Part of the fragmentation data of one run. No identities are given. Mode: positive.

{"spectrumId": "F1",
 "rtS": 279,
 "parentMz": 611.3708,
 "peaks": {"109.105": 6, "201.060": 6, "211.062": 25, "213.071": 7, "229.074": 36, "239.095": 47, "240.099": 11, "243.094": 11, "247.083": 17, "251.136": 7, "257.105": 58, "258.109": 14, "269.102": 8, "271.126": 8, "275.117": 38, "276.120": 6, "277.116": 6, "307.158": 64, "308.165": 11, "323.144": 7, "325.169": 100, "326.173": 21, "327.172": 6, "331.191": 10, "341.162": 10, "342.167": 7, "343.179": 54, "344.183": 14, "359.181": 9, "361.191": 6, "383.170": 7, "399.908": 6, "411.205": 11, "479.273": 9, "480.274": 11, "609.328": 6}}

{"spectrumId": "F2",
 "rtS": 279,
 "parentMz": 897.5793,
 "peaks": {"187.088": 8, "211.066": 39, "229.073": 33, "230.075": 9, "239.095": 45, "243.085": 9, "245.111": 9, "247.085": 12, "257.105": 69, "258.112": 9, "273.104": 7, "275.116": 23, "276.122": 9, "295.161": 7, "305.141": 13, "307.156": 70, "308.164": 14, "325.168": 83, "326.172": 17, "327.182": 17, "331.190": 13, "341.164": 9, "343.179": 48, "345.179": 8, "411.208": 7, "412.219": 10, "439.233": 10, "440.235": 7, "479.230": 7, "479.268": 23, "507.085": 7, "507.299": 24, "508.302": 15, "611.384": 100, "612.385": 35, "613.382": 7}}

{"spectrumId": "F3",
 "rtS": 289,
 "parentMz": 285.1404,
 "peaks": {"98.092": 19, "109.101": 31, "119.082": 18, "123.117": 23, "134.025": 19, "138.097": 19, "141.090": 34, "149.095": 18, "151.007": 18, "155.107": 46, "156.107": 19, "163.112": 25, "171.106": 35, "173.118": 23, "183.137": 19, "197.990": 19, "205.031": 26, "209.089": 21, "211.067": 32, "229.080": 20, "233.188": 20, "244.092": 18, "248.249": 24, "251.202": 100, "256.167": 19, "262.706": 21, "264.128": 18, "265.122": 18, "268.297": 22, "282.141": 23}}

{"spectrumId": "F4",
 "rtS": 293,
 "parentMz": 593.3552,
 "peaks": {"71.072": 3, "111.083": 3, "125.027": 3, "149.092": 5, "163.073": 4, "166.187": 5, "167.148": 4, "203.770": 3, "207.098": 37, "229.072": 6, "235.126": 4, "235.179": 4, "240.916": 4, "249.153": 4, "252.137": 4, "259.163": 3, "268.907": 3, "271.203": 3, "286.143": 3, "287.134": 3, "291.190": 3, "305.162": 3, "309.203": 100, "310.209": 20, "325.162": 4, "331.161": 3, "333.265": 3, "341.138": 4, "343.166": 3, "344.144": 3, "349.169": 3, "371.119": 3, "396.175": 5, "396.298": 3, "471.240": 3, "550.075": 3}}

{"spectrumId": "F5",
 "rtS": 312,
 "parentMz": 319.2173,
 "peaks": {"121.104": 54, "131.060": 47, "140.956": 49, "142.090": 70, "145.101": 52, "146.102": 52, "149.127": 47, "155.067": 52, "161.135": 47, "169.099": 52, "177.085": 52, "203.100": 49, "216.996": 56, "218.091": 52, "220.107": 54, "235.143": 48, "240.051": 57, "242.283": 81, "243.117": 54, "243.283": 66, "261.138": 51, "264.173": 49, "267.913": 62, "269.133": 51, "273.137": 47, "275.970": 53, "276.212": 57, "278.100": 49, "288.062": 58, "299.201": 48, "300.197": 51, "300.969": 50, "301.209": 100, "315.798": 52, "317.163": 52, "317.211": 97}}

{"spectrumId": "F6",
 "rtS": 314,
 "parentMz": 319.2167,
 "peaks": {"155.094": 31, "161.988": 29, "169.101": 29, "182.069": 27, "183.137": 25, "205.087": 50, "210.103": 34, "222.110": 31, "224.952": 37, "231.080": 26, "235.271": 27, "242.286": 65, "243.098": 33, "243.204": 25, "245.135": 35, "246.083": 33, "256.122": 29, "259.942": 26, "263.174": 29, "264.202": 28, "273.185": 25, "275.203": 29, "278.107": 25, "293.207": 30, "301.214": 100, "304.238": 34, "307.158": 25, "316.226": 30, "317.185": 31, "317.212": 53}}

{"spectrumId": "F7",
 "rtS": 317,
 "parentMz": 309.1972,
 "peaks": {"125.056": 7, "162.023": 6, "165.090": 7, "166.095": 15, "167.104": 10, "168.111": 6, "172.140": 6, "177.125": 11, "179.037": 7, "179.069": 100, "180.068": 10, "197.982": 8, "198.114": 6, "198.899": 7, "207.099": 88, "207.139": 7, "208.103": 14, "215.112": 8, "229.096": 9, "242.134": 8, "243.121": 6, "245.045": 6, "251.191": 7, "266.072": 9, "269.008": 9, "269.133": 7, "278.253": 7, "279.080": 7, "281.890": 7, "284.114": 7, "285.128": 6, "291.190": 12, "295.029": 7, "307.158": 6, "307.186": 7, "307.227": 7}}

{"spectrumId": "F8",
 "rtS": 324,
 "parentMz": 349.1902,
 "peaks": {"123.012": 31, "123.054": 30, "137.080": 34, "139.079": 31, "148.127": 32, "152.960": 30, "159.123": 33, "169.016": 32, "187.027": 54, "189.138": 48, "190.095": 32, "197.023": 35, "199.984": 34, "209.049": 32, "215.183": 30, "231.137": 52, "232.210": 30, "249.088": 35, "254.113": 32, "265.057": 35, "277.218": 34, "279.233": 34, "301.178": 34, "302.927": 38, "308.215": 39, "310.211": 62, "315.233": 34, "318.173": 33, "320.898": 32, "325.166": 34, "327.218": 36, "329.237": 34, "331.162": 50, "346.334": 30, "347.212": 100, "347.254": 60}}

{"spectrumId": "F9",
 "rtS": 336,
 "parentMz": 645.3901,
 "peaks": {"135.083": 4, "185.052": 2, "189.125": 2, "192.115": 2, "195.097": 3, "196.110": 2, "206.128": 3, "207.098": 14, "208.101": 6, "217.118": 3, "219.137": 3, "247.084": 3, "247.130": 37, "248.132": 6, "251.101": 4, "263.131": 3, "264.134": 4, "269.107": 2, "285.102": 3, "317.209": 20, "318.215": 21, "319.217": 3, "333.176": 3, "334.200": 2, "335.219": 100, "335.282": 2, "336.223": 18, "337.224": 4, "349.154": 3, "351.180": 9, "352.191": 3, "473.288": 3, "545.337": 2, "550.762": 2, "643.386": 3, "645.393": 7}}

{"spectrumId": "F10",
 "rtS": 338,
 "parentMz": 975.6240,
 "peaks": {"144.985": 7, "211.064": 26, "223.064": 8, "225.088": 6, "229.076": 25, "240.067": 9, "241.076": 13, "247.089": 12, "251.095": 12, "269.102": 15, "285.098": 7, "333.175": 57, "334.178": 10, "339.184": 12, "349.169": 10, "351.183": 100, "352.188": 17, "357.204": 7, "367.174": 7, "369.195": 48, "370.199": 16, "383.168": 11, "395.177": 7, "423.202": 12, "488.268": 8, "505.284": 21, "506.282": 9, "517.281": 8, "523.292": 6, "545.303": 25, "564.317": 7, "627.384": 17, "628.395": 8, "645.403": 23, "646.415": 8, "664.421": 9}}

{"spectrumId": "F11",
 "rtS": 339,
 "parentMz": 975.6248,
 "peaks": {"197.042": 11, "211.063": 37, "213.076": 19, "223.062": 22, "226.081": 11, "229.075": 37, "241.073": 40, "243.093": 14, "259.087": 23, "288.130": 10, "297.094": 11, "332.692": 10, "333.172": 71, "334.180": 32, "351.184": 100, "352.183": 41, "357.199": 16, "369.193": 55, "371.173": 17, "383.168": 21, "395.174": 16, "407.179": 12, "422.198": 17, "505.279": 19, "506.286": 10, "517.283": 20, "523.297": 20, "534.286": 14, "545.304": 10, "546.326": 19, "563.321": 10, "606.375": 13, "627.387": 12, "645.405": 18, "663.414": 23, "669.427": 13}}

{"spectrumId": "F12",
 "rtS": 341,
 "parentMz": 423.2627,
 "peaks": {"145.105": 7, "159.113": 9, "164.002": 16, "166.000": 5, "167.067": 5, "179.072": 7, "191.082": 7, "209.075": 5, "228.046": 4, "261.020": 10, "263.017": 8, "285.220": 5, "287.222": 7, "291.190": 15, "292.196": 7, "297.000": 9, "297.999": 8, "298.987": 6, "304.141": 4, "321.940": 4, "333.174": 6, "334.181": 4, "337.200": 6, "339.194": 6, "351.039": 7, "351.185": 6, "353.041": 8, "367.226": 100, "387.019": 54, "389.017": 68, "389.264": 5, "390.016": 13, "391.015": 9, "394.240": 4, "404.281": 5, "421.234": 7}}

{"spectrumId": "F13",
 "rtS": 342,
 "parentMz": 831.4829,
 "peaks": {"137.101": 3, "143.082": 5, "189.086": 3, "197.012": 4, "229.085": 3, "269.110": 7, "275.316": 3, "277.998": 4, "307.199": 7, "308.206": 3, "335.219": 4, "347.149": 3, "351.188": 3, "357.147": 4, "360.420": 4, "365.147": 3, "367.224": 100, "368.227": 22, "369.230": 7, "370.242": 3, "374.378": 3, "409.272": 4, "417.015": 4, "425.696": 3, "426.769": 4, "427.196": 3, "427.245": 65, "428.248": 29, "429.254": 10, "468.294": 3, "497.290": 3, "541.006": 4, "675.850": 3, "719.767": 4, "750.492": 3, "767.523": 4}}

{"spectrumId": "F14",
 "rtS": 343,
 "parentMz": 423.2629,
 "peaks": {"70.097": 6, "157.100": 7, "163.084": 8, "165.088": 10, "179.071": 20, "185.133": 8, "189.159": 7, "192.090": 7, "193.087": 10, "207.105": 8, "226.049": 6, "226.130": 7, "238.110": 6, "239.220": 6, "263.158": 12, "273.078": 8, "286.224": 10, "291.176": 6, "291.206": 10, "292.192": 10, "293.144": 11, "299.109": 7, "307.201": 6, "319.197": 6, "320.064": 6, "337.203": 18, "352.175": 6, "367.226": 100, "376.190": 7, "387.019": 16, "387.251": 11, "389.019": 15, "389.262": 16, "391.008": 7, "403.278": 7, "421.230": 10}}

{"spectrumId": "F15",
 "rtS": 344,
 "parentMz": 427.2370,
 "peaks": {"307.211": 2, "357.206": 2, "367.225": 100, "368.227": 26, "369.227": 4, "389.010": 3, "391.014": 4, "424.998": 2}}

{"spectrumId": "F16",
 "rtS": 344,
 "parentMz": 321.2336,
 "peaks": {"100.135": 32, "125.092": 32, "129.070": 27, "132.088": 35, "133.069": 31, "141.067": 55, "142.117": 29, "143.080": 28, "145.100": 30, "147.083": 27, "149.095": 39, "155.082": 30, "162.975": 33, "163.107": 27, "163.149": 30, "171.082": 30, "187.116": 28, "187.149": 54, "199.877": 27, "214.089": 32, "217.120": 27, "223.170": 68, "234.158": 28, "255.208": 28, "257.190": 28, "263.152": 30, "265.191": 48, "277.222": 41, "283.202": 27, "301.214": 100, "303.139": 29, "303.234": 65, "304.234": 27, "319.189": 28, "319.224": 89, "319.342": 29}}

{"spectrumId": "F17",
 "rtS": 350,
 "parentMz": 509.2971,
 "peaks": {"97.029": 42, "151.034": 89, "179.016": 49, "202.982": 42, "205.122": 48, "217.117": 61, "231.174": 45, "237.071": 65, "267.115": 46, "267.233": 43, "304.153": 44, "308.261": 43, "319.227": 81, "321.178": 76, "322.173": 44, "322.215": 48, "331.136": 50, "359.166": 49, "359.895": 54, "361.074": 60, "368.249": 49, "372.182": 50, "375.187": 100, "394.213": 45, "405.258": 96, "407.209": 100, "424.158": 54, "431.721": 61, "457.325": 44, "461.240": 45, "473.230": 42, "475.301": 97, "476.339": 50, "492.292": 43, "495.312": 42, "507.305": 87}}

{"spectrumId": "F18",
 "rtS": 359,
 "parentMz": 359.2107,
 "peaks": {"45.045": 9, "88.984": 8, "107.054": 8, "111.087": 11, "113.089": 8, "135.049": 8, "135.117": 9, "143.084": 13, "160.051": 10, "164.082": 8, "170.104": 8, "175.109": 12, "179.074": 11, "183.123": 9, "189.136": 9, "190.098": 13, "191.062": 12, "192.987": 8, "228.109": 12, "231.099": 100, "232.099": 18, "233.111": 13, "239.118": 9, "257.120": 8, "261.180": 15, "271.130": 18, "279.195": 15, "290.999": 8, "301.215": 12, "308.128": 10, "314.110": 8, "339.046": 8, "341.206": 10, "343.119": 9, "357.171": 14, "357.202": 10}}

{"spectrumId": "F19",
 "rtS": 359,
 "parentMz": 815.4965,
 "peaks": {"134.092": 9, "205.088": 7, "230.122": 7, "231.104": 7, "257.117": 7, "266.111": 8, "301.159": 7, "311.084": 7, "312.166": 7, "321.058": 7, "323.202": 8, "339.750": 9, "344.185": 6, "345.256": 7, "353.152": 8, "361.180": 7, "365.204": 7, "369.239": 7, "390.066": 7, "417.214": 7, "427.252": 7, "482.025": 8, "498.244": 7, "499.200": 11, "515.477": 9, "519.271": 8, "653.610": 8, "677.346": 7, "684.227": 7, "743.171": 7, "744.072": 8, "750.007": 7, "766.701": 10, "800.547": 7, "811.565": 7, "815.505": 100}}

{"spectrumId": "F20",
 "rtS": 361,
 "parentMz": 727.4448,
 "peaks": {"56.972": 52, "135.083": 100, "173.061": 49, "184.103": 60, "208.109": 58, "249.172": 49, "251.098": 61, "267.089": 55, "283.095": 60, "295.166": 57, "301.132": 60, "301.173": 57, "305.085": 60, "319.189": 64, "319.231": 53, "320.192": 88, "328.176": 60, "331.154": 49, "350.192": 53, "357.181": 49, "363.179": 66, "395.256": 95, "413.261": 55, "420.097": 73, "427.258": 51, "447.035": 75, "517.544": 65, "517.676": 53, "550.710": 51, "564.707": 64, "607.390": 51, "620.141": 55, "642.388": 58, "644.716": 51, "688.288": 65, "708.994": 60}}

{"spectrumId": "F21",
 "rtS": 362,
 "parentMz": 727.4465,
 "peaks": {"133.098": 63, "205.042": 55, "247.103": 58, "259.119": 63, "263.200": 58, "288.012": 60, "299.098": 66, "302.138": 56, "305.127": 55, "317.328": 66, "321.697": 49, "335.125": 48, "346.204": 55, "358.209": 67, "366.182": 77, "391.156": 48, "407.763": 64, "413.259": 49, "419.143": 63, "440.245": 56, "441.415": 82, "442.946": 60, "451.254": 52, "451.313": 49, "455.161": 66, "525.170": 62, "543.318": 49, "550.981": 55, "579.192": 84, "627.065": 53, "629.430": 64, "641.330": 59, "651.399": 52, "707.173": 100, "723.476": 47, "723.528": 58}}

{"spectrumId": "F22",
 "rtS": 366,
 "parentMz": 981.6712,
 "peaks": {"197.048": 6, "227.097": 7, "239.095": 65, "241.114": 8, "245.111": 8, "251.100": 6, "257.106": 58, "258.108": 9, "261.097": 7, "271.120": 11, "275.115": 23, "285.097": 8, "285.127": 8, "335.189": 52, "336.190": 21, "351.181": 7, "353.200": 82, "354.202": 17, "357.192": 6, "359.213": 18, "371.209": 41, "372.211": 17, "373.208": 6, "399.238": 7, "427.232": 6, "439.229": 31, "440.241": 14, "535.329": 26, "536.336": 15, "537.334": 8, "667.445": 100, "668.445": 38, "669.444": 11, "671.423": 8, "673.446": 6, "979.537": 6}}

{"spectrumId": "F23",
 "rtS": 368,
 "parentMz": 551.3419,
 "peaks": {"111.085": 44, "131.085": 44, "145.105": 52, "150.001": 42, "156.080": 58, "170.091": 47, "175.059": 44, "186.055": 43, "198.061": 45, "200.099": 48, "209.184": 48, "213.080": 44, "221.070": 44, "235.137": 74, "237.152": 51, "243.077": 43, "257.102": 100, "259.115": 42, "271.161": 57, "287.161": 49, "303.235": 45, "337.242": 59, "339.170": 46, "353.193": 63, "371.138": 58, "371.210": 70, "383.007": 52, "404.186": 44, "441.034": 42, "441.243": 43, "465.260": 49, "467.248": 44, "509.137": 45, "511.306": 48, "512.315": 52, "549.832": 45}}

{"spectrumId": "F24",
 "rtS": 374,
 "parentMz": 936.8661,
 "peaks": {"226.050": 4, "349.029": 9, "351.023": 7, "385.003": 6, "386.998": 6, "388.994": 3, "406.986": 8, "408.983": 12, "410.982": 3, "420.981": 9, "422.978": 11, "423.986": 2, "424.973": 5, "442.962": 11, "443.967": 2, "444.958": 13, "445.960": 2, "446.956": 6, "478.940": 56, "479.942": 7, "480.937": 100, "481.939": 12, "482.934": 44, "483.935": 5, "484.929": 9, "496.950": 4, "498.945": 6}}

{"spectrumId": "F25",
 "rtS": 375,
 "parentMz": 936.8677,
 "peaks": {"226.049": 5, "228.047": 3, "239.057": 3, "349.029": 10, "351.026": 10, "352.032": 2, "353.019": 3, "385.004": 6, "386.006": 2, "387.001": 10, "388.996": 4, "406.984": 19, "407.992": 4, "408.983": 17, "409.984": 2, "410.983": 6, "420.981": 13, "421.984": 3, "422.978": 11, "424.976": 6, "442.961": 10, "443.967": 3, "444.960": 17, "446.954": 9, "478.939": 71, "479.942": 13, "480.936": 100, "481.940": 15, "482.934": 42, "483.936": 6, "484.930": 10, "485.928": 3, "496.945": 4, "498.946": 4, "500.942": 4, "597.980": 3}}

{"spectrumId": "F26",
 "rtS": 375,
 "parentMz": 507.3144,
 "peaks": {"80.094": 36, "137.129": 31, "156.075": 30, "200.097": 31, "203.084": 32, "226.046": 30, "227.054": 47, "227.128": 44, "228.051": 82, "229.051": 31, "239.026": 30, "249.078": 32, "261.164": 39, "294.985": 32, "302.000": 31, "319.164": 32, "320.228": 31, "326.136": 33, "330.807": 38, "333.208": 40, "337.227": 55, "353.208": 45, "365.181": 36, "367.234": 32, "385.001": 31, "404.976": 38, "418.284": 35, "424.977": 45, "426.965": 100, "440.696": 36, "460.151": 35, "462.947": 72, "464.938": 41, "466.311": 31, "466.964": 39, "505.304": 43}}

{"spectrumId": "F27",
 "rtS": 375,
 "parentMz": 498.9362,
 "peaks": {"153.102": 12, "153.142": 9, "181.096": 59, "191.079": 21, "197.051": 14, "211.029": 15, "225.045": 10, "226.052": 100, "228.047": 25, "229.048": 12, "233.030": 8, "241.098": 9, "249.074": 10, "262.024": 8, "263.017": 12, "271.089": 8, "297.003": 12, "298.003": 26, "299.999": 11, "301.995": 12, "351.027": 16, "371.254": 8, "385.006": 14, "387.003": 9, "389.999": 10, "406.973": 8, "420.978": 41, "422.976": 67, "424.973": 19, "456.956": 49, "458.953": 81, "459.958": 12, "460.952": 45, "461.963": 9, "476.944": 8, "496.946": 12}}

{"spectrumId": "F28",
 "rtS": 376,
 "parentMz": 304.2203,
 "peaks": {"71.060": 49, "106.029": 47, "107.073": 39, "122.099": 39, "123.112": 42, "124.003": 44, "126.051": 39, "133.101": 60, "136.051": 52, "143.093": 50, "145.102": 95, "146.106": 58, "153.093": 49, "160.106": 39, "162.130": 43, "166.159": 40, "167.127": 40, "170.110": 43, "173.131": 100, "182.118": 50, "185.125": 43, "187.148": 60, "193.120": 38, "198.147": 41, "203.174": 43, "218.115": 44, "218.191": 47, "219.160": 41, "242.193": 42, "258.227": 43, "259.228": 42, "281.142": 42, "285.235": 41, "287.168": 42, "302.137": 39, "302.253": 78}}

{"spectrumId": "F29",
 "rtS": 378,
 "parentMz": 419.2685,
 "peaks": {"112.052": 41, "161.136": 41, "179.078": 50, "191.861": 42, "203.946": 45, "207.101": 100, "211.030": 53, "211.057": 51, "219.224": 46, "224.027": 45, "229.039": 45, "229.066": 37, "233.218": 40, "245.123": 37, "261.099": 43, "279.047": 41, "279.077": 44, "294.042": 45, "296.223": 48, "306.028": 41, "319.224": 50, "321.154": 42, "336.069": 40, "337.234": 48, "338.232": 42, "343.199": 48, "352.229": 39, "353.089": 40, "353.199": 80, "354.201": 65, "362.103": 44, "371.215": 51, "372.090": 41, "386.998": 46, "403.170": 91, "413.854": 40}}

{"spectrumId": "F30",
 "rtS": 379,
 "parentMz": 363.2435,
 "peaks": {"109.065": 33, "115.891": 24, "131.090": 27, "143.868": 27, "155.109": 27, "163.112": 25, "175.146": 32, "183.135": 31, "190.073": 28, "191.098": 31, "193.084": 31, "194.100": 23, "207.111": 27, "209.109": 24, "213.129": 24, "215.066": 27, "223.126": 25, "229.070": 67, "232.137": 27, "233.115": 56, "234.115": 30, "234.144": 28, "235.140": 29, "235.164": 23, "245.201": 27, "263.035": 27, "277.142": 31, "284.147": 29, "285.215": 33, "289.080": 30, "298.241": 26, "324.225": 87, "325.211": 25, "331.266": 44, "353.206": 30, "361.228": 100}}

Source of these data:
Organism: Cyanobacteria
Mass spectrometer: maXis
Preparation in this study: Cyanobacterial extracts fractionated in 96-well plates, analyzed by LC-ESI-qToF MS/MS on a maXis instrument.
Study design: A library of chromatographic fractions from cyanobacteria collections was profiled by LC-MS/MS for molecular networking and natural product discovery. Runs are plate-well fractions plus DMSO and solvent blanks; no treatment comparison is designed.
Sample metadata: method: LC-ESI-qToF MS/MS, maXis
Dataset: Cyanobacteria
